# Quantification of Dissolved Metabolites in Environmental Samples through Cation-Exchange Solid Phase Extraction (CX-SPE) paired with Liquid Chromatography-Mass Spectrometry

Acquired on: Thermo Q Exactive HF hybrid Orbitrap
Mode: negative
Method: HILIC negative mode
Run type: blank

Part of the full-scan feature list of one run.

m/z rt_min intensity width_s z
122.035 1.53 4.3e5 5 -
95.024 1.53 4.3e5 5 -
90.009 1.53 3.6e5 6 -
196.025 1.55 1.0e6 8 1
213.150 1.55 5.1e5 7 -
210.023 1.55 3.6e5 6 -
279.034 1.55 3.6e5 8 -
253.088 1.56 6.4e6 7 1
209.097 1.56 6.3e5 7 1
207.082 1.56 4.9e5 7 -
157.123 1.58 2.2e7 6 1
197.020 1.58 8.3e5 9 -
96.976 1.58 4.4e5 55 -
243.103 1.58 3.8e5 9 -
166.054 1.59 2.2e7 94 -
298.055 1.59 1.3e7 6 1
194.082 1.59 5.5e6 8 1
269.083 1.59 5.4e5 7 1
194.046 1.61 3.3e6 6 1
202.108 1.61 7.8e5 6 -
141.000 1.61 7.0e5 10 -
205.160 1.61 6.3e5 512 -
221.082 1.61 5.1e5 7 -
191.108 1.61 3.6e5 7 -
212.075 1.62 3.0e8 11 1
182.009 1.62 1.6e7 8 1
61.995 1.62 6.5e6 300 -
227.038 1.62 3.7e6 6 1
138.019 1.62 2.1e6 9 1
177.092 1.62 1.8e6 6 1
165.055 1.62 1.0e6 7 -
267.067 1.62 8.5e5 7 1
61.001 1.62 8.0e5 11 -
287.039 1.62 5.6e5 11 -
62.996 1.64 5.1e6 94 -
61.987 1.64 2.9e6 9 -
163.014 1.64 2.9e6 8 1
207.139 1.64 3.9e5 7 -
143.107 1.65 1.8e7 6 1
226.010 1.65 7.3e5 8 -
61.996 1.65 6.6e5 21 -
215.165 1.65 4.8e5 9 -
211.000 1.67 2.6e6 7 1
167.009 1.67 7.3e5 6 -
208.036 1.67 4.9e5 6 -
183.004 1.69 7.2e6 7 1
210.041 1.69 5.6e6 6 1
177.055 1.69 1.4e6 6 1
214.081 1.69 8.8e5 5 -
177.030 1.69 7.0e5 6 -
262.055 1.69 6.7e5 7 -
121.029 1.69 4.3e5 14 -
213.023 1.70 1.7e6 7 1
179.035 1.70 7.5e5 7 1
165.040 1.70 5.6e5 7 -
180.066 1.70 3.7e5 11 -
91.029 1.72 1.8e6 6 1
82.040 1.72 9.9e5 8 -
92.024 1.72 8.8e5 5 -
224.057 1.72 7.3e5 9 -
163.076 1.72 6.3e5 6 -
153.037 1.72 3.7e5 7 -
185.118 1.72 3.7e5 12 -
106.040 1.73 1.7e7 6 1
166.014 1.73 5.7e6 6 1
61.987 1.73 2.6e6 23 -
107.035 1.73 2.3e6 6 1
109.040 1.73 1.8e6 7 -
132.056 1.73 1.5e6 7 1
120.056 1.73 1.0e6 6 -
130.040 1.73 9.1e5 6 -
105.045 1.73 8.4e5 7 -
208.025 1.73 7.3e5 7 1
171.067 1.73 7.1e5 7 1
131.036 1.73 6.6e5 6 -
118.040 1.73 6.0e5 7 -
163.062 1.73 6.0e5 7 -
159.067 1.73 5.9e5 5 -
147.067 1.73 4.8e5 6 -
186.078 1.73 4.7e5 6 -
150.067 1.73 4.5e5 7 -
167.054 1.73 4.2e5 9 -
134.035 1.73 4.1e5 7 -
144.056 1.73 3.8e5 5 -
177.078 1.73 3.7e5 5 -
90.009 1.73 3.6e5 6 -
207.082 1.75 9.2e5 6 1
241.018 1.75 5.7e5 6 -
228.070 1.75 5.6e5 13 -
227.071 1.75 3.8e5 6 -
129.091 1.78 8.8e6 6 1
205.087 1.78 5.9e5 11 1
242.177 1.78 5.1e5 7 -
165.019 1.79 1.4e6 6 -
225.056 1.79 4.7e5 7 1
226.995 1.81 1.9e6 14 1
241.047 1.81 4.0e5 6 -
173.118 1.82 5.4e5 7 -
225.023 1.82 4.0e5 7 -
145.086 1.82 3.7e5 6 -
